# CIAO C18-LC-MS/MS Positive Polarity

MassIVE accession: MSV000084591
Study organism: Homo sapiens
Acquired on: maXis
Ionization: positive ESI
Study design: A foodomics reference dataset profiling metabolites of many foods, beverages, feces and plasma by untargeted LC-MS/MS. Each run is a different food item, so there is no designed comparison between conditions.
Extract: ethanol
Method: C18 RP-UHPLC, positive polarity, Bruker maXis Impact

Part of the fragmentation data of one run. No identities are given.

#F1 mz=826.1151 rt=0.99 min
strong (>30%): 188.0715 622.0297
medium (5-30%): 189.0744 205.0965 209.0793 623.0323
weak (<5%): 644.0071

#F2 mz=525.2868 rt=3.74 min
strong (>30%): 525.2884
medium (5-30%): 123.0411 179.1058 181.0818 209.0753 213.0223 237.1137 265.1062 267.1203 279.1198 279.1545 281.1333 283.1174 295.1141 295.1526 312.1921 323.1411 339.1755

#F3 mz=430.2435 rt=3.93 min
strong (>30%): 216.1237
medium (5-30%): 81.0689 115.0403 120.0818 123.0417 123.1163 139.0049 159.0652 173.1298 197.0795 209.0789 217.1283 223.0944 242.1384 255.1179 430.2436
weak (<5%): 160.0712 210.0799

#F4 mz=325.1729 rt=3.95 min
strong (>30%): 136.0760 164.0712
medium (5-30%): 165.0750 182.0818
weak (<5%): 137.0790 323.1465

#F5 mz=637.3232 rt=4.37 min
strong (>30%): 343.1667 344.1733 637.3231
medium (5-30%): 329.1577 333.0637 345.1770 469.2555 470.2638 512.2380 513.2391 633.8323 634.3341
weak (<5%): 255.1177 323.1486 325.1606 346.1801

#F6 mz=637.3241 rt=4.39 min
strong (>30%): 343.1640 344.1748 637.3228
medium (5-30%): 89.0609 181.0850 197.0799 209.0799 255.1213 285.1210 323.1476 325.1617 329.1569 339.1399 345.1761 469.2557 470.2629 512.2416 633.8391

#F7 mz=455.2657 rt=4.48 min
strong (>30%): 267.1206 330.1816
medium (5-30%): 123.0423 163.0890 181.0842 195.1010 197.0811 199.0761 209.0817 211.0962 223.0923 251.1265 253.1425 271.1444 281.0999 288.1697 331.1834 455.2624

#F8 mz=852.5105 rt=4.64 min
strong (>30%): 852.5101
weak (<5%): 123.0417 137.0565 195.0978 197.0770 209.0768 283.1198 329.1559 397.1877 428.3121 430.3350 431.3313 457.2066 459.2333 593.3324 594.3395 631.2786 632.2853

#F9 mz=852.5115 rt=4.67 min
strong (>30%): 633.2927 852.5161
medium (5-30%): 169.0877 195.0367 195.0983 470.2616 477.2369 508.2059 593.3323 595.3541 596.3499 617.3202 634.2923 635.3102 639.3156 655.2790
weak (<5%): 253.1060 469.2283

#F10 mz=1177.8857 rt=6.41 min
strong (>30%): 357.2790
medium (5-30%): 358.2831 375.2909
weak (<5%): 339.2702 359.2865

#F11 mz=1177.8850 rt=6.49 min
strong (>30%): 357.2796
medium (5-30%): 339.2654 358.2823 375.2917 785.5865 786.6012
weak (<5%): 359.2874 376.2926 767.5696

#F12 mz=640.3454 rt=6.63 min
strong (>30%): 188.0917 337.2736
medium (5-30%): 122.0599 123.0421 137.0580 181.0824 193.0854 209.0779 211.0936 220.0356 237.1076 294.0745 323.1490 338.2816 393.2632 538.2972 556.3062 557.3069

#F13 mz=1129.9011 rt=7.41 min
strong (>30%): 359.2945
medium (5-30%): 209.1542 341.2848 360.2992 622.0292
weak (<5%): 149.1314 169.1243 181.1236 195.1372 223.1694 237.1879 245.2299 277.2136 323.2744 342.2921 361.3014 609.2963 735.5891

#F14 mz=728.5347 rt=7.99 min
strong (>30%): 374.2581 374.7599 377.2670
medium (5-30%): 131.0024 197.1199 206.1247 243.1436 319.1942 337.2057 375.2614 378.2693
weak (<5%): 263.2379 337.2751

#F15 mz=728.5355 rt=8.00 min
strong (>30%): 374.2582 374.7598 377.2668
medium (5-30%): 131.0020 197.1200 206.1250 243.1439 319.1962 337.2075 375.2603 378.2705
weak (<5%): 123.0420 263.2378 337.2737 393.2314

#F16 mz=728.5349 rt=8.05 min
strong (>30%): 374.2581 377.2668
medium (5-30%): 197.1200 319.1951 374.7600 375.2608 378.2701
weak (<5%): 206.1251 243.1433 337.2055

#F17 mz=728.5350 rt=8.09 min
strong (>30%): 374.2583 374.7600 377.2668
medium (5-30%): 197.1201 243.1439 319.1949 337.2062 375.2617 378.2700
weak (<5%): 206.1244

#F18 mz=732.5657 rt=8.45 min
strong (>30%): 376.2746 379.2824
medium (5-30%): 244.1510 376.7750 380.2861
weak (<5%): 123.0428 137.0578 209.0779 377.2731

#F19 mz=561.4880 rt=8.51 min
strong (>30%): 83.0864 95.0863 97.1021 109.1018 111.1166 119.0862 121.1020 123.0807 133.1018 135.1165 147.1178 149.1329 161.1328 163.1494 165.1274 245.2267 263.2379 561.4858

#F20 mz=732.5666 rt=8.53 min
strong (>30%): 379.2825
medium (5-30%): 376.2740 376.7763 380.2861

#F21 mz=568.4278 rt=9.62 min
strong (>30%): 119.0858 121.1020 123.0427 123.0808 133.1015 137.0587 145.1018 157.1013 159.1170 171.1173 173.1329 175.1496 183.0626 185.1329 197.1324 209.1324 282.2785 425.4006

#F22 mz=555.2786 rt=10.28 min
strong (>30%): 97.0657 109.1021 123.0420 123.0810 137.0590 137.0973 179.0686 181.0841 193.0859 195.1005 197.0809 209.0784 237.1096 251.1231 253.1065 255.1231 311.1473 313.1627

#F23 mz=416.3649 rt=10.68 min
strong (>30%): 150.0677 151.0756 191.1071 416.3651
medium (5-30%): 123.0805 152.0811 163.0754 177.0910
weak (<5%): 122.0728 192.1110

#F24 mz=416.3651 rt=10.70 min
strong (>30%): 150.0679 151.0757 191.1071 416.3649
medium (5-30%): 122.0729 123.0802 152.0809 163.0760 177.0914
weak (<5%): 192.1107

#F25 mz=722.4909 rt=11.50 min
strong (>30%): 495.2662 551.3284 552.3317 607.3909 608.3950 663.4547 664.4561
medium (5-30%): 439.2047 496.2698 497.2729 553.3351 609.3989 665.4599 685.4345
weak (<5%): 440.2073 686.4369

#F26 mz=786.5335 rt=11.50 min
strong (>30%): 124.0875 495.2667 551.3294 607.3911 663.4517
medium (5-30%): 125.0902 439.2056 496.2701 552.3306 608.3962 664.4568
weak (<5%): 123.0415 387.1991 553.3364 609.3963 665.4599

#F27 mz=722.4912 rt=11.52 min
strong (>30%): 495.2666 496.2694 551.3292 552.3330 607.3912 608.3951 663.4532
medium (5-30%): 439.2047 497.2738 553.3362 609.3984 664.4571 665.4620 685.4354
weak (<5%): 440.2080 686.4348

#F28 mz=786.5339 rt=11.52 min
strong (>30%): 124.0874 551.3279 607.3920 663.4538
medium (5-30%): 125.0900 495.2661 496.2701 552.3331 608.3945 664.4576
weak (<5%): 122.0969 439.2043 665.4582

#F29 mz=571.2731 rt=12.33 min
strong (>30%): 123.0425 137.0568 181.0840 193.0824 195.0984 197.0790 209.0783 237.1097 251.1257 255.1203 267.1195 295.1551 313.1613 325.1597 329.1576
medium (5-30%): 177.0909 183.0655 309.1663

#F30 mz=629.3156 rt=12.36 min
strong (>30%): 123.0415 181.0836 197.0791 209.0789 255.1208 313.1645 329.1587
medium (5-30%): 137.0578 183.0647 195.0996 223.0946 237.1113 295.1556 311.1451 323.1480 325.1609 330.1587 341.1562

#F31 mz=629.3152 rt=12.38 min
strong (>30%): 123.0417 181.0841 195.1005 197.0806 209.0770 255.1195 313.1624 329.1571
medium (5-30%): 137.0576 183.0639 193.0824 237.1089 251.1301 267.1204 323.1490 325.1588 327.1381 341.1581

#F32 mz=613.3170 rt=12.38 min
strong (>30%): 123.0423 137.0569 181.0840 195.0988 197.0790 209.0794 237.1109 255.1212 295.1532 311.1465 313.1637 329.1573
medium (5-30%): 251.1238 253.1073 253.1427 309.1354 341.1611 351.1797

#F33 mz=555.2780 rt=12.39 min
strong (>30%): 123.0413 137.0579 181.0836 193.0843 195.0997 237.1095 255.1237
medium (5-30%): 179.0681 197.0803 223.0929 235.1319 253.1432 295.1531 307.1547 311.1495 313.1617 329.1600 553.2911

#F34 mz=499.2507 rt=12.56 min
strong (>30%): 123.0424 137.0575 163.0730 177.0884 181.0839 183.0634 195.0996 197.0789 209.0803 223.0926 235.1280 237.1096 253.1397 255.1196 295.1525
medium (5-30%): 179.0678 251.1267 267.1230

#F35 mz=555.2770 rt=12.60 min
strong (>30%): 121.0629 123.0417 137.0580 179.0679 181.0841 183.0621 195.0984 209.0784 223.0940 235.1304 237.1095 255.1213 295.1526 311.1469 313.1612 325.1607 553.2866 555.2754

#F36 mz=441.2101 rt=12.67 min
strong (>30%): 123.0418 181.0842 183.0636 197.0777 209.0779 223.0942 235.1310 237.1099 255.1208
medium (5-30%): 165.0536 177.0888 179.0664 179.1055 193.0847 195.1005 283.1157 295.1541 439.2307

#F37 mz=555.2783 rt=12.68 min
strong (>30%): 123.0415 137.0575 181.0837 193.0842 195.0993 197.0812 209.0800 235.1315 237.1101 251.1254 255.1216 295.1160 553.2944
medium (5-30%): 183.0633 267.1211 307.1508 329.1561 555.2819

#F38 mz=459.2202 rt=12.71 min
strong (>30%): 123.0423 137.0580 181.0845 183.0616 197.0777 255.1192 269.1348
medium (5-30%): 138.0625 165.0512 179.0682 193.0836 209.0774 237.1108 253.1076 253.1430 325.1642 457.2436 459.2161

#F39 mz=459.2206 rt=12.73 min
strong (>30%): 123.0427 137.0561 181.0842 183.0632 195.0997 197.0782 209.0777 237.1098 255.1200 269.1362 325.1618
medium (5-30%): 138.0645 179.0673 211.0959 251.1243 253.1045 329.1617 457.2408

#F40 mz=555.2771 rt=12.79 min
strong (>30%): 123.0420 137.0567 179.0677 181.0842 193.0857 195.0999 197.0784 209.0788 223.0940 235.1294 237.1105 251.1270 255.1202 295.1512 311.1454 313.1638 329.1576 555.2788

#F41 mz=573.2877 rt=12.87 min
strong (>30%): 123.0423 137.0581 181.0848 195.0983 197.0789 209.0788 237.1098 255.1211 313.1638 329.1589
medium (5-30%): 121.0620 183.0634 223.0947 267.1203 295.1503 311.1447 571.3087 573.2899

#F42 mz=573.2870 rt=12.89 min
strong (>30%): 123.0416 137.0575 181.0831 195.0988 197.0793 209.0805 237.1086 255.1207 267.1197 313.1613 329.1575
medium (5-30%): 179.1048 193.0840 223.0947 235.1313 239.1229 311.1479 573.2860

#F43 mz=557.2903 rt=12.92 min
strong (>30%): 123.0420 137.0576 179.0680 181.0835 183.0644 193.0843 195.0977 197.0787 209.0775 223.0934 237.1100 255.1208 293.1363 295.1199 295.1503 311.1487 313.1614 557.2937

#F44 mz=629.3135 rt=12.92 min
strong (>30%): 123.0424 137.0580 181.0835 183.0624 197.0785 255.1205 311.1458 313.1609 329.1574 341.1575
medium (5-30%): 179.0681 195.1008 209.0806 223.0961 253.1060 323.1435 325.1637 369.1910

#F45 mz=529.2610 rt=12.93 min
strong (>30%): 123.0418 137.0577 181.0837 195.0993 197.0786 209.0809 223.0956 237.1120 255.1200 267.1212 329.1588
medium (5-30%): 183.0641 211.0953 265.1009 281.1374 283.1157 311.1441 529.2611

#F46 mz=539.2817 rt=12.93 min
strong (>30%): 123.0417 137.0577 177.0888 181.0836 193.0826 195.1004 209.0803 221.1151 223.0957 235.1309 237.1111 239.0906 251.1255 277.1424 293.1355 295.1514 537.2711 539.2811

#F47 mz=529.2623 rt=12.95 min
strong (>30%): 123.0423 137.0574 181.0844 193.0832 195.0994 197.0790 207.0995 209.0786 211.0955 255.1217 267.1212 279.1192 325.1655 329.1581 529.2667
medium (5-30%): 237.1112 239.1229 269.1346

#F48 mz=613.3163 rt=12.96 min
strong (>30%): 123.0421 137.0585 181.0844 195.0997 197.0778 209.0795 237.1092 251.1282 255.1216 295.1516 309.1303 311.1451 313.1628 329.1585 341.1572
medium (5-30%): 179.0665 193.0832 309.1673

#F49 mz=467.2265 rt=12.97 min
strong (>30%): 123.0419 137.0583 163.0734 177.0895 179.0677 181.0851 193.0827 209.0780 221.1141 223.0939 237.1086 267.1205 465.2355 467.2246
medium (5-30%): 179.1024 195.0980 255.1209 295.1500

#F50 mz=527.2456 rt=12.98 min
strong (>30%): 123.0424 165.0518 181.0844 193.0829 197.0779 209.0779 223.0965 235.1319 237.1104 251.1260 253.1056 255.1222 267.1218 525.2710
medium (5-30%): 137.0582 195.0995 281.1357 325.1632

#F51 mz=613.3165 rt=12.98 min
strong (>30%): 123.0421 137.0571 181.0843 195.1007 197.0792 209.0783 223.0944 237.1101 253.1038 255.1201 295.1524 311.1467 313.1642 325.1615 329.1577 341.1573
medium (5-30%): 309.1313 323.1480

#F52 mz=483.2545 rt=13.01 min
strong (>30%): 121.0637 123.0414 179.0676 179.1051 181.0836 193.0841 209.0783 221.1155 223.0942 235.1323 237.1101 251.1255 255.1206 267.1196 295.1532 351.1783 481.2426 483.2564

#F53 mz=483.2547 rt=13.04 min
strong (>30%): 123.0427 137.0562 177.0882 179.0685 181.0831 195.0987 209.0791 221.1148 223.0947 235.1310 237.1086 251.1248 255.1221 295.1520 481.2442 481.2716 483.2538
medium (5-30%): 291.1555

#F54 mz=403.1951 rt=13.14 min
strong (>30%): 123.0416 181.0842 183.0619 197.0774 255.1204
medium (5-30%): 97.0665 137.0558 138.0620 139.0751 179.0691 197.1161 211.0967 213.1097 256.1200 271.1160 329.1600 347.2566 401.2486

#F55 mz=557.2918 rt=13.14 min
strong (>30%): 123.0413 137.0583 181.0844 183.0632 195.0995 197.0794 209.0815 223.0947 235.1311 237.1094 239.1245 251.1274 253.1400 255.1196 267.1205 295.1512 313.1631 557.2939
